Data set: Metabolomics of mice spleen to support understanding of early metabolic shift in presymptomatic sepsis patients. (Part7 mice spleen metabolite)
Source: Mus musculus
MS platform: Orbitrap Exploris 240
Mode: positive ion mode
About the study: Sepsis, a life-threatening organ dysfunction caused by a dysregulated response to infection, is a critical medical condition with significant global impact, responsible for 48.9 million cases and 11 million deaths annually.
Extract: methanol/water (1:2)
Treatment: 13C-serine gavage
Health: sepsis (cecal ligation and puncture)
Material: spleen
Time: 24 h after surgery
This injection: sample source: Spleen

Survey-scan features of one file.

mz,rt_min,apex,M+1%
400.116,1.47,8.6e5,-
116.065,1.47,7.6e5,-
276.119,1.47,4.8e5,-
262.103,1.47,3.6e5,-
399.108,1.47,3.6e5,-
285.053,1.47,2.9e5,-
120.066,1.48,1.8e6,5
137.071,1.48,1.1e6,-
187.071,1.48,3.8e5,-
104.107,1.49,1.9e6,-
204.087,1.49,1.1e6,11
186.076,1.49,6.3e5,10
118.086,1.51,1.2e6,-
138.055,1.51,7.4e5,10
247.042,1.51,3.4e5,-
176.128,1.52,4.6e5,-
447.068,1.52,4.4e5,-
102.055,1.53,1.2e6,4
224.113,1.53,1.2e6,-
206.102,1.53,3.1e5,-
161.092,1.54,2.9e6,6
263.146,1.54,2.6e6,-
144.102,1.54,1.8e6,-
187.071,1.54,1.3e6,-
205.082,1.54,1.2e6,10
133.074,1.54,8.7e5,-
375.224,1.54,8.6e5,-
194.048,1.54,5.6e5,-
162.956,1.54,5.6e5,-
262.103,1.54,5.4e5,-
252.163,1.54,5.4e5,-
235.092,1.54,5.3e5,-
134.027,1.54,4.7e5,-
129.102,1.54,4.1e5,-
201.632,1.54,4.0e5,-
248.124,1.54,4.0e5,-
130.050,1.54,3.9e5,-
130.086,1.54,3.9e5,-
278.128,1.54,3.8e5,-
275.171,1.54,3.6e5,-
221.113,1.54,3.1e5,-
428.176,1.54,3.0e5,-
190.132,1.54,2.9e5,-
245.077,1.54,2.8e5,-
172.108,1.54,2.8e5,-
333.188,1.54,2.8e5,-
231.097,1.55,2.5e6,-
148.060,1.55,2.5e6,-
203.103,1.55,2.5e6,11
276.119,1.55,2.5e6,-
218.113,1.55,2.4e6,12
244.165,1.55,1.7e6,-
200.103,1.55,1.4e6,10
276.192,1.55,1.3e6,-
227.114,1.55,1.1e6,-
272.172,1.55,6.1e5,-
250.086,1.55,5.1e5,-
377.203,1.55,4.6e5,-
173.092,1.55,3.7e5,-
74.060,1.55,3.5e5,-
80.049,1.55,3.2e5,-
374.113,1.55,3.1e5,-
386.215,1.55,3.1e5,-
259.092,1.55,3.0e5,-
244.129,1.56,9.7e5,9
156.077,1.56,6.6e5,-
210.061,1.58,2.8e6,8
260.197,1.58,7.4e5,14
237.135,1.58,6.0e5,13
215.016,1.58,5.2e5,8
193.064,1.58,4.8e5,-
292.103,1.58,4.4e5,-
126.022,1.59,2.8e5,-
186.106,1.61,8.8e5,9
232.092,1.61,4.3e5,9
283.169,1.61,3.1e5,33
277.103,1.62,2.5e6,11
259.092,1.62,1.8e6,12
84.044,1.63,8.1e5,4
217.118,1.65,1.4e6,10
288.228,1.67,1.2e6,16
217.068,1.67,7.2e5,10
163.060,1.67,5.0e5,8
535.236,1.67,3.3e5,25
275.171,1.69,4.4e5,11
188.115,1.69,2.9e5,13
260.172,1.70,6.5e5,11
194.048,1.70,3.4e5,-
74.096,1.72,1.7e6,4
69.045,1.72,4.3e5,-
248.160,1.73,2.0e6,12
117.959,1.74,1.7e6,-
127.073,1.74,3.1e5,-
302.067,1.75,8.1e5,-
204.147,1.75,7.7e5,-
147.076,1.79,1.7e6,5
90.055,1.79,1.1e6,3
173.092,1.79,6.8e5,-
133.061,1.79,3.5e5,-
402.669,1.80,6.2e5,38
250.809,1.80,5.7e5,32
414.143,1.80,3.7e5,22
399.144,1.81,3.8e5,19
647.293,1.81,2.8e5,-
253.129,1.82,1.8e6,11
119.090,1.82,1.5e6,8
218.011,1.82,9.8e5,5
289.085,1.82,8.4e5,-
406.163,1.82,7.4e5,19
405.155,1.82,6.2e5,-
290.182,1.83,8.8e5,-
347.199,1.83,5.9e5,40
204.098,1.84,1.1e6,8
187.071,1.84,8.5e5,7
431.236,1.84,4.7e5,20
348.085,1.84,3.8e5,-
145.061,1.84,3.7e5,-
231.145,1.85,1.0e6,18
317.193,1.85,8.8e5,10
199.069,1.85,8.6e5,-
159.076,1.85,7.9e5,7
473.120,1.85,3.3e5,-
461.283,1.85,2.9e5,-
80.049,1.87,1.9e6,7
287.117,1.87,6.9e5,-
122.071,1.87,6.3e5,-
222.112,1.88,1.0e6,13
289.187,1.88,8.9e5,11
198.209,1.89,2.8e6,23
207.098,1.89,2.3e6,10
245.113,1.89,1.2e6,12
189.087,1.89,6.2e5,-
255.145,1.89,6.2e5,-
120.065,1.89,2.8e5,-
214.640,1.90,8.9e5,16
417.198,1.90,8.8e5,20
74.060,1.90,6.6e5,-
187.108,1.90,4.9e5,-
180.069,1.90,4.2e5,9
185.128,1.90,3.7e5,-
305.043,1.90,3.2e5,-
285.119,1.90,3.1e5,-
369.250,1.91,3.3e5,19
84.044,1.92,1.1e6,4
284.135,1.92,5.2e5,-
114.091,1.92,2.9e5,-
130.050,1.93,2.8e6,6
173.092,1.95,1.0e6,8
289.187,1.95,5.1e5,-
234.108,1.96,2.2e6,10
246.181,1.96,2.0e6,10
375.199,1.96,3.5e5,-
132.958,1.96,2.9e5,-
276.166,1.97,8.6e5,12
203.103,1.97,3.7e5,-
217.082,1.97,3.6e5,8
217.068,1.98,1.8e6,10
212.113,1.98,9.6e5,10
145.050,1.98,7.1e5,9
260.172,1.98,5.2e5,10
205.082,1.98,4.9e5,-
85.028,1.98,3.8e5,-
163.060,1.98,3.6e5,-
223.148,1.98,2.9e5,16
187.071,1.98,2.8e5,-
180.087,1.98,2.8e5,-
272.172,1.99,1.1e6,13
235.092,1.99,4.0e5,-
205.101,2.01,4.6e5,9
130.086,2.01,3.2e5,-
256.090,2.02,3.6e5,10
388.231,2.03,3.5e5,17
69.045,2.03,3.3e5,-
117.959,2.04,1.5e6,-
84.044,2.07,1.2e6,5
102.055,2.07,6.5e5,4
251.070,2.07,4.1e5,9
190.964,2.09,4.1e5,-
391.182,2.09,4.0e5,18
417.246,2.12,3.1e5,17
118.086,2.13,9.3e5,-
264.101,2.13,8.7e5,9
146.118,2.14,3.2e5,10
101.060,2.15,2.0e6,5
147.076,2.15,3.0e5,-
230.113,2.16,6.0e5,-
189.123,2.17,1.8e6,11
348.151,2.17,3.6e5,16
73.969,2.17,3.3e5,-
201.123,2.21,7.1e5,8
72.081,2.21,4.8e5,5
246.156,2.23,2.7e6,10
112.051,2.26,7.3e5,5
89.964,2.30,6.9e5,-
158.118,2.30,5.2e5,9
117.959,2.31,1.6e6,-
353.029,2.33,7.5e5,13
249.983,2.33,5.5e5,6
352.021,2.33,3.6e5,-
278.153,2.35,6.6e5,11
